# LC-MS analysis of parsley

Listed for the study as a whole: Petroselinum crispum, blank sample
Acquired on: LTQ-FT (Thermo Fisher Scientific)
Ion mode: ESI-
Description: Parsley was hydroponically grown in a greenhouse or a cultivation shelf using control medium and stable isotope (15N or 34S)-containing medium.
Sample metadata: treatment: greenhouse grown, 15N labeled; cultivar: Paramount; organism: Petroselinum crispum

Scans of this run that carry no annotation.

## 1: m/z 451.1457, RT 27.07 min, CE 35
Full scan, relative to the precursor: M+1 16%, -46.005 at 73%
BEGIN PEAKS
169.0849 <65>
253.1565 <45>
257.0264 <46>
309.1279 <131>
318.9724 <90>
329.1877 <117>
331.1922 <1000>
361.2271 <96>
363.1418 <663>
377.3207 <47>
379.2481 <77>
389.1882 <77>
405.1613 <783>
407.2149 <123>
433.1224 <261>
END PEAKS

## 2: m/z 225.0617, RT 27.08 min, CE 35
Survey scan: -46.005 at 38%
BEGIN PEAKS
178.9747 <1000>
181.1251 <99>
207.0703 <136>
210.0936 <172>
END PEAKS

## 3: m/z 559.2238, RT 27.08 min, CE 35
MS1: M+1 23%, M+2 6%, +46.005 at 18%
BEGIN PEAKS
174.9086 <88>
191.1515 <209>
228.9385 <173>
233.2407 <88>
279.2780 <212>
295.1190 <206>
375.2831 <181>
376.1628 <246>
378.2162 <95>
407.2539 <96>
411.0075 <487>
427.3593 <472>
429.2965 <200>
457.2902 <157>
461.2414 <664>
467.1705 <193>
468.1906 <96>
475.0334 <718>
481.2240 <281>
483.3084 <100>
485.1063 <170>
487.8580 <209>
491.0731 <161>
497.2020 <351>
510.0577 <200>
513.1623 <781>
515.2855 <787>
541.1637 <1000>
END PEAKS

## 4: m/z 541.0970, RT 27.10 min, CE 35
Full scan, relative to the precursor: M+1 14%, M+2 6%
BEGIN PEAKS
199.1224 <54>
257.2260 <167>
275.1533 <63>
323.1356 <59>
327.2600 <116>
345.1942 <297>
377.2006 <326>
387.2383 <142>
399.1119 <59>
411.1854 <303>
413.2166 <45>
431.2891 <66>
437.1774 <47>
439.1698 <120>
445.2563 <48>
457.2395 <348>
458.2607 <48>
463.2313 <80>
465.2010 <62>
475.2177 <1000>
476.1649 <143>
489.1584 <201>
505.1604 <45>
507.1335 <562>
508.2562 <95>
523.0659 <903>
524.0737 <134>
END PEAKS

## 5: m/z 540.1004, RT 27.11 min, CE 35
BEGIN PEAKS
256.1587 <69>
257.1417 <88>
326.0729 <96>
344.2072 <281>
345.1875 <58>
376.1181 <264>
377.1966 <59>
386.1652 <142>
398.0437 <58>
410.1248 <256>
411.1641 <79>
412.1287 <48>
430.2685 <61>
438.2192 <104>
444.1782 <47>
455.4506 <49>
456.2853 <370>
462.2213 <63>
464.1420 <55>
473.1398 <73>
474.1632 <1000>
488.1992 <234>
505.1898 <43>
506.2217 <539>
521.1663 <123>
522.1343 <883>
END PEAKS

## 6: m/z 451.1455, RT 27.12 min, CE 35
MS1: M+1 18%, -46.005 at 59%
BEGIN PEAKS
170.9263 <67>
188.1009 <71>
209.2378 <63>
223.0310 <67>
233.0699 <84>
257.2621 <86>
272.2489 <63>
285.1046 <77>
289.2154 <182>
306.8319 <86>
319.1660 <316>
321.0633 <86>
331.1638 <1000>
334.1132 <61>
335.0079 <112>
353.3234 <140>
355.0015 <93>
361.1462 <80>
363.0660 <854>
364.2391 <70>
367.0961 <66>
379.2970 <335>
387.0676 <85>
389.1366 <226>
391.2532 <251>
405.1866 <820>
407.1321 <506>
432.9014 <113>
END PEAKS

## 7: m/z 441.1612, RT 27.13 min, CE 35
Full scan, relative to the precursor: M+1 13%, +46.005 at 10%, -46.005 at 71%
BEGIN PEAKS
227.0207 <73>
265.2604 <73>
387.2137 <44>
395.2060 <1000>
397.3567 <165>
405.2268 <78>
407.0482 <66>
423.2367 <366>
END PEAKS

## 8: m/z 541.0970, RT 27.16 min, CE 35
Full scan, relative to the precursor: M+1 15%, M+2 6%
BEGIN PEAKS
199.0584 <74>
257.0079 <191>
275.1831 <78>
327.1996 <102>
328.2337 <77>
345.1627 <202>
346.2039 <160>
377.1359 <143>
378.1078 <196>
379.1414 <133>
387.2408 <129>
388.1915 <87>
411.1479 <83>
412.1570 <204>
413.1390 <163>
440.2275 <106>
457.2444 <186>
458.1882 <286>
475.0405 <659>
476.1749 <877>
477.1921 <228>
490.1099 <211>
491.2525 <90>
507.2291 <240>
508.1437 <516>
509.1347 <255>
524.1573 <1000>
525.1824 <603>
END PEAKS

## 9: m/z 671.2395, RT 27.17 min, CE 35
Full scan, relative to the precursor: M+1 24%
BEGIN PEAKS
265.0977 <90>
295.1881 <1000>
321.2620 <60>
329.0859 <250>
337.2774 <56>
397.3004 <49>
543.1036 <54>
579.4101 <52>
615.4025 <91>
652.9958 <97>
END PEAKS

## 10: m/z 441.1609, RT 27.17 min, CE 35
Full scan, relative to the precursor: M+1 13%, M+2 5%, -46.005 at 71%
BEGIN PEAKS
227.0792 <75>
381.2165 <109>
395.1292 <1000>
397.4025 <44>
405.0468 <120>
407.2149 <53>
423.2603 <383>
END PEAKS

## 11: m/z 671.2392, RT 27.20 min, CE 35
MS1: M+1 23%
BEGIN PEAKS
295.1758 <1000>
329.1320 <168>
375.0395 <66>
539.2167 <60>
541.2220 <49>
543.0262 <52>
653.1733 <116>
END PEAKS

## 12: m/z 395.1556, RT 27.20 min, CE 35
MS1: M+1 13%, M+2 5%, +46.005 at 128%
BEGIN PEAKS
113.0750 <56>
124.9165 <315>
130.9638 <190>
143.1180 <47>
148.9810 <307>
158.9802 <98>
160.9534 <539>
191.0664 <226>
215.0823 <131>
233.0230 <806>
247.0022 <44>
250.9589 <48>
263.1488 <1000>
275.1660 <58>
293.1135 <948>
307.0885 <46>
347.3025 <243>
349.0483 <469>
351.3253 <58>
377.1258 <452>
END PEAKS

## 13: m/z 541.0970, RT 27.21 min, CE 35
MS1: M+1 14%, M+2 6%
BEGIN PEAKS
257.1793 <130>
327.3203 <88>
345.1376 <172>
346.1830 <150>
377.1602 <133>
378.1410 <198>
379.1857 <163>
387.2047 <98>
388.1760 <107>
411.2084 <95>
412.1354 <179>
413.1505 <182>
440.2340 <128>
457.2297 <218>
458.2333 <267>
466.1579 <88>
474.3901 <100>
475.3246 <491>
476.1733 <674>
477.1532 <214>
489.1310 <80>
490.1448 <206>
491.2123 <88>
507.2404 <198>
508.2138 <487>
509.2634 <166>
524.1194 <1000>
525.1170 <523>
END PEAKS

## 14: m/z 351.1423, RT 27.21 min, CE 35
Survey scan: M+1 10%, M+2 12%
BEGIN PEAKS
127.0806 <115>
143.1349 <56>
170.9960 <158>
173.1997 <57>
185.0918 <131>
189.1214 <1000>
231.1482 <137>
END PEAKS

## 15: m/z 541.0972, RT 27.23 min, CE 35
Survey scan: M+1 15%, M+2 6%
BEGIN PEAKS
199.1025 <51>
257.1065 <153>
275.1139 <58>
327.1643 <156>
345.1527 <254>
376.2591 <66>
377.1512 <371>
387.2031 <145>
399.1286 <69>
410.1235 <55>
411.1010 <287>
413.3329 <48>
431.2408 <93>
439.2117 <167>
445.0989 <55>
456.1725 <57>
457.2259 <423>
463.1835 <58>
465.1748 <60>
474.1007 <264>
475.1899 <1000>
489.1107 <250>
495.3148 <65>
505.1902 <45>
506.3728 <175>
507.1467 <497>
522.2537 <252>
523.1857 <789>
END PEAKS

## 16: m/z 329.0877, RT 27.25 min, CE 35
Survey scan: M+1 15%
BEGIN PEAKS
100.9197 <160>
112.9861 <119>
123.0638 <308>
142.9057 <51>
158.9765 <96>
161.0175 <1000>
165.0270 <43>
167.0099 <41>
285.0120 <196>
314.0948 <70>
END PEAKS

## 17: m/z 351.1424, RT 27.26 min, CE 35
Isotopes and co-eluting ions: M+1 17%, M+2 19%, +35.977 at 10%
BEGIN PEAKS
127.0211 <93>
143.0544 <57>
171.0723 <108>
185.1912 <134>
189.1496 <1000>
231.1705 <181>
END PEAKS

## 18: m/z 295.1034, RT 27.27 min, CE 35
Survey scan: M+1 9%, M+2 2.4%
BEGIN PEAKS
86.9587 <114>
88.9219 <735>
100.9023 <674>
112.9692 <908>
118.9229 <1000>
124.9678 <114>
130.9423 <271>
133.0534 <275>
142.9611 <490>
148.8713 <84>
161.0320 <218>
179.0374 <365>
181.0976 <184>
249.0704 <126>
277.2486 <54>
END PEAKS

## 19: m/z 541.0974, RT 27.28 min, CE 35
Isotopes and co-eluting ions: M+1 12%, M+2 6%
BEGIN PEAKS
199.1647 <58>
257.1798 <168>
275.1467 <79>
322.9878 <63>
327.2474 <191>
344.2569 <57>
345.1290 <253>
376.4085 <93>
377.2237 <329>
387.3469 <153>
399.2800 <70>
410.1078 <69>
411.1014 <296>
431.2429 <85>
439.2849 <138>
456.3514 <85>
457.1689 <343>
463.1957 <74>
465.1802 <88>
474.1999 <239>
475.2045 <1000>
489.1616 <256>
495.1987 <91>
505.2167 <67>
506.2921 <128>
507.2547 <522>
522.0829 <229>
523.1808 <989>
END PEAKS

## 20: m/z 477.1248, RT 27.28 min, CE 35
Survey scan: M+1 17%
BEGIN PEAKS
138.9634 <90>
156.9897 <134>
161.0011 <127>
170.9607 <59>
174.9594 <211>
199.0456 <44>
201.1117 <146>
217.0869 <309>
223.0066 <45>
258.9753 <51>
275.1483 <106>
277.1324 <459>
283.2757 <44>
287.1365 <125>
293.1222 <67>
301.0712 <285>
309.1311 <97>
319.1898 <221>
337.0945 <1000>
415.0374 <153>
417.2011 <225>
427.3344 <132>
429.1832 <272>
430.9474 <83>
441.2491 <57>
445.1688 <95>
458.5613 <180>
459.2482 <767>
END PEAKS

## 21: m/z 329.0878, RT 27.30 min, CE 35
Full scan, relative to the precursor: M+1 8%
BEGIN PEAKS
101.0008 <68>
113.0059 <114>
121.0136 <42>
123.0301 <318>
142.9911 <48>
158.9408 <84>
161.0064 <1000>
164.9314 <50>
167.1032 <45>
207.0395 <77>
285.2335 <195>
311.1985 <47>
314.1704 <89>
END PEAKS

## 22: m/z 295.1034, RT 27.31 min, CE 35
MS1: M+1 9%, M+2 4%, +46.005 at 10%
BEGIN PEAKS
86.9758 <60>
88.9640 <687>
100.9721 <576>
112.9575 <1000>
115.0484 <42>
118.8939 <971>
124.9762 <65>
130.9711 <297>
132.9991 <227>
142.9761 <657>
148.9237 <117>
159.0503 <43>
160.9276 <249>
177.1071 <43>
178.8967 <277>
181.0898 <173>
248.9868 <86>
END PEAKS

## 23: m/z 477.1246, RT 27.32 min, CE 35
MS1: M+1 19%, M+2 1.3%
BEGIN PEAKS
138.9525 <75>
157.0504 <111>
161.0222 <106>
175.0124 <181>
201.1577 <63>
216.9232 <240>
258.9533 <81>
275.1816 <73>
277.0628 <426>
283.0873 <51>
287.1295 <90>
293.1795 <51>
301.0620 <159>
309.0059 <135>
319.1178 <234>
337.1038 <1000>
357.2716 <47>
413.2769 <43>
415.2028 <66>
417.0684 <222>
427.1578 <84>
429.2096 <270>
431.1467 <79>
433.1526 <50>
441.1938 <87>
445.2279 <154>
457.9451 <52>
459.1932 <848>
END PEAKS

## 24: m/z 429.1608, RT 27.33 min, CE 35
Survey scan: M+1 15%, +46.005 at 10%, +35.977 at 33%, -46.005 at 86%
BEGIN PEAKS
369.2410 <68>
383.1847 <1000>
411.1895 <143>
END PEAKS

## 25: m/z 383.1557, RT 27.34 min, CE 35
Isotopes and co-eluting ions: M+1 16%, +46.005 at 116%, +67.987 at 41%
BEGIN PEAKS
161.0078 <151>
221.0890 <67>
251.1494 <1000>
293.0290 <42>
END PEAKS

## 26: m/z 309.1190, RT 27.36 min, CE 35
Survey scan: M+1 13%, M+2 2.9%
BEGIN PEAKS
88.9682 <121>
95.0045 <60>
100.9716 <483>
112.8606 <257>
118.9854 <461>
129.0574 <636>
130.9355 <115>
143.1335 <263>
144.9713 <112>
147.0715 <701>
148.8832 <61>
158.9884 <80>
160.9699 <499>
178.9439 <332>
181.0770 <114>
189.1538 <79>
201.2176 <53>
214.9956 <58>
219.0115 <88>
224.7920 <100>
233.0023 <97>
248.8750 <189>
257.1652 <544>
263.1952 <172>
265.2112 <86>
275.1697 <1000>
279.2491 <59>
291.0801 <916>
END PEAKS

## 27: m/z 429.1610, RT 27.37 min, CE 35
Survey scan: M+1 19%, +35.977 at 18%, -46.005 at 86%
BEGIN PEAKS
369.0994 <91>
383.2589 <1000>
411.0858 <141>
END PEAKS

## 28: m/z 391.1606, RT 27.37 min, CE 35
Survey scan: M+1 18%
BEGIN PEAKS
326.9970 <118>
345.0878 <1000>
347.0843 <55>
373.1774 <63>
END PEAKS

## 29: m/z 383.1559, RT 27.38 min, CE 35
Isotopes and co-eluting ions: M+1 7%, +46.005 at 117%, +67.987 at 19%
BEGIN PEAKS
160.9332 <158>
221.1034 <167>
233.0591 <71>
251.0725 <1000>
293.1622 <57>
337.1518 <55>
END PEAKS

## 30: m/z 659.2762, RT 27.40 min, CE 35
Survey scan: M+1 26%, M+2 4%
BEGIN PEAKS
295.2287 <1000>
END PEAKS

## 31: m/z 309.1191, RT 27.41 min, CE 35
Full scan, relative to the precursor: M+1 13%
BEGIN PEAKS
100.9086 <258>
113.0307 <334>
129.0274 <519>
130.9191 <133>
143.1175 <120>
145.0457 <244>
147.1122 <557>
158.8283 <48>
161.0260 <384>
179.0544 <329>
188.9652 <67>
212.9597 <64>
224.8676 <131>
227.2480 <67>
233.1379 <42>
247.0255 <48>
249.0979 <112>
257.0562 <736>
263.1053 <204>
265.0823 <148>
275.0405 <1000>
281.1628 <96>
291.0903 <843>
END PEAKS

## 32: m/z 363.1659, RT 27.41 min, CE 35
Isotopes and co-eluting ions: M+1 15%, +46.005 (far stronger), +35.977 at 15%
BEGIN PEAKS
113.0432 <246>
119.0987 <70>
125.1015 <41>
129.0347 <96>
130.9900 <57>
143.0089 <190>
147.0169 <40>
158.9735 <92>
160.9531 <1000>
165.0997 <136>
179.1034 <173>
182.9473 <185>
189.0528 <70>
201.0530 <331>
233.0264 <86>
235.1095 <598>
258.9909 <81>
260.8577 <47>
275.1418 <45>
279.1372 <225>
295.1967 <345>
317.2370 <821>
319.1191 <244>
327.2646 <347>
344.1607 <68>
344.8596 <136>
END PEAKS

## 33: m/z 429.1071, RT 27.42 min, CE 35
BEGIN PEAKS
174.9908 <67>
293.0443 <44>
367.1029 <57>
369.1397 <48>
383.1153 <1000>
411.1102 <211>
END PEAKS

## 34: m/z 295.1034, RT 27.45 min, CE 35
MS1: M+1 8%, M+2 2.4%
BEGIN PEAKS
88.9700 <516>
89.9901 <176>
95.0082 <95>
96.0835 <49>
102.0122 <115>
112.9657 <1000>
113.9806 <520>
118.9843 <702>
120.0584 <470>
124.9104 <78>
125.9417 <47>
131.0713 <94>
132.1113 <116>
133.0057 <88>
133.9998 <112>
143.0099 <345>
143.9970 <394>
149.1620 <93>
150.0606 <65>
160.8198 <141>
161.9680 <215>
178.9421 <229>
180.0843 <157>
252.1866 <79>
END PEAKS

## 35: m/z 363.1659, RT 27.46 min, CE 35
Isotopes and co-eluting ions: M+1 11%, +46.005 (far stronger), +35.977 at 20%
BEGIN PEAKS
113.0269 <149>
118.9182 <41>
129.0578 <59>
142.9668 <203>
145.0357 <43>
158.9799 <93>
161.0251 <1000>
165.0836 <124>
178.9371 <234>
183.0465 <86>
201.0664 <305>
233.0507 <113>
235.0500 <651>
279.1622 <249>
295.2307 <574>
315.2269 <58>
317.1345 <997>
319.0898 <200>
327.2415 <376>
345.1463 <273>
END PEAKS

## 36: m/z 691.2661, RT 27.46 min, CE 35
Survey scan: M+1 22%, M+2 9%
BEGIN PEAKS
295.2094 <1000>
349.2660 <54>
397.2166 <72>
424.9682 <40>
455.2672 <69>
647.2547 <95>
661.1250 <70>
673.3932 <182>
END PEAKS

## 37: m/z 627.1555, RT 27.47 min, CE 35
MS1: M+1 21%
BEGIN PEAKS
387.2067 <485>
399.0943 <51>
417.1968 <531>
447.2104 <219>
489.1279 <282>
507.1911 <1000>
519.1727 <219>
537.2237 <209>
591.2352 <43>
608.5825 <42>
609.1892 <268>
END PEAKS

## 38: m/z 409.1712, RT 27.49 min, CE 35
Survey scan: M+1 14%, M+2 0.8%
BEGIN PEAKS
178.9015 <121>
363.1780 <1000>
END PEAKS

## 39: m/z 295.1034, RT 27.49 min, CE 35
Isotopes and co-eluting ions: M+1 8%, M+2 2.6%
BEGIN PEAKS
84.9097 <61>
86.9942 <59>
87.9263 <49>
88.9414 <539>
90.0342 <302>
100.9370 <538>
101.9834 <314>
112.9724 <600>
113.9898 <610>
117.8405 <76>
118.9273 <1000>
120.0284 <648>
130.8962 <211>
131.8412 <276>
133.0873 <64>
133.8855 <95>
142.9875 <328>
143.9651 <276>
149.0345 <163>
149.9457 <48>
162.0401 <120>
179.9713 <131>
280.7563 <43>
END PEAKS

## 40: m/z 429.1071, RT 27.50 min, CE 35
BEGIN PEAKS
174.9893 <58>
253.1042 <61>
369.1873 <156>
383.1871 <1000>
384.9959 <48>
393.2318 <64>
411.0263 <385>
END PEAKS

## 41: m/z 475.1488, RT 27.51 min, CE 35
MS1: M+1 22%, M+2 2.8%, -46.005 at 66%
BEGIN PEAKS
143.1683 <58>
174.8980 <60>
195.0303 <80>
204.9422 <53>
223.1815 <190>
231.1245 <118>
233.0620 <316>
267.0569 <73>
283.0298 <191>
292.9378 <76>
295.1285 <208>
301.1065 <363>
307.0822 <53>
312.9993 <86>
345.3182 <84>
358.8199 <96>
359.4390 <105>
393.1931 <55>
395.1144 <340>
410.8261 <182>
411.4512 <117>
415.1410 <96>
428.7445 <385>
429.3540 <841>
431.1967 <211>
439.1055 <194>
447.1825 <130>
457.1726 <1000>
END PEAKS

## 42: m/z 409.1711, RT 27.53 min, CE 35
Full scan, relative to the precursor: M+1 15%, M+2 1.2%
BEGIN PEAKS
178.9879 <120>
363.2339 <1000>
END PEAKS

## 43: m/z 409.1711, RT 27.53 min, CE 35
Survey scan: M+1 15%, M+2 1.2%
BEGIN PEAKS
179.0172 <90>
180.0928 <77>
364.1994 <1000>
366.1060 <50>
END PEAKS

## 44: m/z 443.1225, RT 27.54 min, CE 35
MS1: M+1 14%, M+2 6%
BEGIN PEAKS
251.1793 <79>
396.2589 <75>
425.1489 <1000>
END PEAKS

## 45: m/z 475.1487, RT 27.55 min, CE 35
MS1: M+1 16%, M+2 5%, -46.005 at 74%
BEGIN PEAKS
172.9756 <59>
190.9991 <149>
222.9392 <131>
231.0773 <73>
233.1993 <359>
240.9581 <136>
291.1411 <42>
295.0900 <286>
301.1224 <237>
312.2748 <45>
313.1131 <168>
330.9500 <47>
347.2439 <78>
359.4013 <67>
373.2047 <52>
381.1920 <58>
395.1446 <697>
411.3753 <137>
413.1692 <63>
415.1953 <76>
427.1989 <44>
428.5147 <54>
429.1812 <579>
431.1505 <334>
439.2106 <176>
447.1603 <221>
454.9956 <67>
457.3532 <1000>
END PEAKS

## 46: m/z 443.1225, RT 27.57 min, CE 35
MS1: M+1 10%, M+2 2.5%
BEGIN PEAKS
251.1068 <78>
396.2615 <61>
407.1748 <41>
425.2291 <1000>
END PEAKS

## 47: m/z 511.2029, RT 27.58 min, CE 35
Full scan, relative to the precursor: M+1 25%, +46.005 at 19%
BEGIN PEAKS
146.9549 <43>
157.0119 <155>
160.8985 <121>
175.0568 <173>
293.1414 <45>
300.7424 <90>
311.2116 <53>
335.2740 <959>
349.1522 <59>
373.0504 <43>
393.1858 <79>
419.0276 <131>
431.4271 <151>
449.2916 <94>
451.2073 <742>
465.1746 <349>
467.4487 <46>
475.1495 <123>
493.2216 <1000>
END PEAKS

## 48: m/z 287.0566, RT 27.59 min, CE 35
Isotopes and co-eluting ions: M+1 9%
BEGIN PEAKS
153.9479 <105>
155.0032 <1000>
269.2058 <99>
END PEAKS

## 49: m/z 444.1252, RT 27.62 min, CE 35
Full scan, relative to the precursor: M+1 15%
BEGIN PEAKS
251.0968 <48>
252.0889 <63>
425.1685 <317>
426.1759 <1000>
END PEAKS

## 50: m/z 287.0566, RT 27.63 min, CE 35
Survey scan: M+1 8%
BEGIN PEAKS
153.9501 <83>
154.9665 <1000>
269.2034 <203>
END PEAKS

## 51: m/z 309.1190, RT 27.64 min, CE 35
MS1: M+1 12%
BEGIN PEAKS
145.0700 <57>
147.0276 <667>
181.1267 <46>
203.1122 <53>
219.1343 <1000>
241.0229 <60>
245.2329 <269>
247.1545 <332>
265.1833 <899>
267.1482 <119>
275.2184 <91>
293.0903 <85>
END PEAKS
